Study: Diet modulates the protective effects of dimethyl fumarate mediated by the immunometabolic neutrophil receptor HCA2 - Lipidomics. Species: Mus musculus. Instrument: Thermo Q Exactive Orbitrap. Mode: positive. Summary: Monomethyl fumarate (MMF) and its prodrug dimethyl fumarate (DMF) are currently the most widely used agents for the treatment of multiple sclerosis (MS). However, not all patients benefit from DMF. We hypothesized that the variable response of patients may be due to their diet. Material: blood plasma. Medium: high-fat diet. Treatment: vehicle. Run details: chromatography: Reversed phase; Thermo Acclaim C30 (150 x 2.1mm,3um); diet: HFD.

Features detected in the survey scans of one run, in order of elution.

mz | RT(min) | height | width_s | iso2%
785.606 | 18.84 | 6.4e5 | 12 | -
467.409 | 18.84 | 4.4e5 | 12 | -
937.668 | 18.84 | 3.7e5 | 17 | -
1542.287 | 18.84 | 3.5e5 | 9 | 64
1156.886 | 18.84 | 3.1e5 | 27 | -
1618.319 | 18.84 | 2.1e5 | 8 | -
574.490 | 18.84 | 1.6e5 | 19 | -
947.708 | 18.88 | 9.7e6 | 18 | 23
866.722 | 18.88 | 9.2e6 | 18 | -
871.677 | 18.88 | 6.5e6 | 15 | -
992.768 | 18.88 | 4.8e6 | 12 | 26
997.724 | 18.88 | 3.7e6 | 9 | 22
916.738 | 18.88 | 3.4e6 | 15 | -
921.693 | 18.88 | 2.6e6 | 14 | -
601.517 | 18.88 | 1.6e6 | 18 | -
963.682 | 18.88 | 1.1e6 | 18 | 32
491.408 | 18.88 | 9.3e5 | 11 | -
575.502 | 18.88 | 8.1e5 | 11 | -
887.651 | 18.88 | 8.1e5 | 14 | -
493.424 | 18.88 | 8.1e5 | 11 | -
1013.698 | 18.88 | 5.3e5 | 9 | 58
904.738 | 18.88 | 4.2e5 | 11 | -
909.693 | 18.88 | 3.3e5 | 11 | -
633.578 | 18.88 | 3.1e5 | 9 | -
832.713 | 18.88 | 2.8e5 | 32 | -
1694.353 | 18.88 | 2.5e5 | 12 | -
773.665 | 18.88 | 2.5e5 | 14 | -
1644.330 | 18.88 | 2.2e5 | 13 | -
1721.367 | 18.90 | 3.5e5 | 12 | -
984.775 | 18.90 | 2.8e5 | 9 | -
709.552 | 18.90 | 2.4e5 | 14 | -
634.875 | 18.90 | 2.2e5 | 92 | -
663.570 | 18.90 | 1.7e5 | 10 | -
1594.318 | 18.94 | 1.3e6 | 9 | 65
1568.305 | 18.94 | 8.0e5 | 10 | 59
918.808 | 18.94 | 4.6e5 | 34 | -
946.762 | 18.94 | 3.0e5 | 18 | -
837.634 | 18.97 | 8.2e6 | 11 | 22
799.680 | 18.97 | 7.4e6 | 11 | 15
858.726 | 18.97 | 2.3e6 | 13 | 25
857.732 | 18.97 | 1.2e6 | 11 | -
889.649 | 18.97 | 1.2e6 | 11 | -
1670.348 | 18.97 | 1.2e6 | 8 | 63
1696.364 | 18.97 | 1.1e6 | 11 | 84
1615.380 | 18.97 | 8.7e5 | 6 | 47
1746.379 | 18.97 | 7.1e5 | 11 | -
1025.623 | 18.97 | 6.1e5 | 11 | -
1093.610 | 18.97 | 5.2e5 | 11 | -
896.736 | 18.97 | 4.9e5 | 18 | -
1161.600 | 18.97 | 3.3e5 | 11 | -
700.657 | 18.97 | 3.3e5 | 12 | -
875.709 | 18.97 | 3.2e5 | 8 | -
660.664 | 18.97 | 2.8e5 | 11 | -
1157.890 | 18.97 | 2.7e5 | 25 | -
846.741 | 18.97 | 2.6e5 | 9 | -
906.638 | 18.97 | 2.3e5 | 9 | -
781.668 | 18.97 | 2.2e5 | 9 | -
940.738 | 18.97 | 1.8e5 | 12 | -
957.820 | 18.97 | 1.8e5 | 18 | -
809.586 | 18.97 | 1.7e5 | 35 | -
920.840 | 18.97 | 1.6e5 | 19 | -
711.566 | 19.01 | 5.9e5 | 13 | -
1646.346 | 19.01 | 5.8e5 | 11 | 68
1018.819 | 19.01 | 5.6e5 | 11 | -
545.455 | 19.01 | 3.9e5 | 27 | -
517.424 | 19.01 | 2.7e5 | 12 | -
1638.307 | 19.01 | 1.8e5 | 19 | -
1106.870 | 19.01 | 1.8e5 | 23 | -
936.763 | 19.04 | 1.8e6 | 15 | -
941.718 | 19.04 | 1.2e6 | 11 | -
1217.386 | 19.04 | 1.2e6 | 8 | 55
1216.385 | 19.04 | 7.0e5 | 10 | -
1042.813 | 19.04 | 2.8e5 | 19 | -
1071.881 | 19.04 | 2.8e5 | 17 | -
512.917 | 19.04 | 2.1e5 | 139 | -
1350.369 | 19.08 | 7.5e5 | 8 | -
852.853 | 19.08 | 2.1e5 | 51 | -
1722.379 | 19.11 | 1.1e6 | 11 | -
1772.396 | 19.11 | 8.5e5 | 6 | -
648.892 | 19.11 | 1.9e5 | 137 | -
939.682 | 19.14 | 4.8e6 | 16 | 27
989.697 | 19.14 | 4.0e6 | 10 | 43
1874.441 | 19.14 | 2.1e6 | 10 | 85
960.775 | 19.14 | 1.7e6 | 16 | -
1010.790 | 19.14 | 1.3e6 | 10 | 19
930.752 | 19.14 | 1.1e6 | 10 | -
959.780 | 19.14 | 9.3e5 | 14 | -
1132.886 | 19.14 | 8.6e5 | 17 | 30
1924.459 | 19.14 | 6.6e5 | 8 | -
935.707 | 19.14 | 6.0e5 | 14 | -
1926.464 | 19.14 | 5.8e5 | 8 | -
735.568 | 19.14 | 5.7e5 | 16 | -
621.486 | 19.14 | 4.8e5 | 10 | -
1849.435 | 19.14 | 4.3e5 | 11 | -
1041.711 | 19.14 | 4.2e5 | 10 | -
919.853 | 19.14 | 3.7e5 | 9 | -
1158.900 | 19.14 | 3.2e5 | 21 | -
1127.670 | 19.14 | 3.2e5 | 14 | -
731.615 | 19.14 | 2.7e5 | 14 | -
716.879 | 19.14 | 2.5e5 | 139 | -
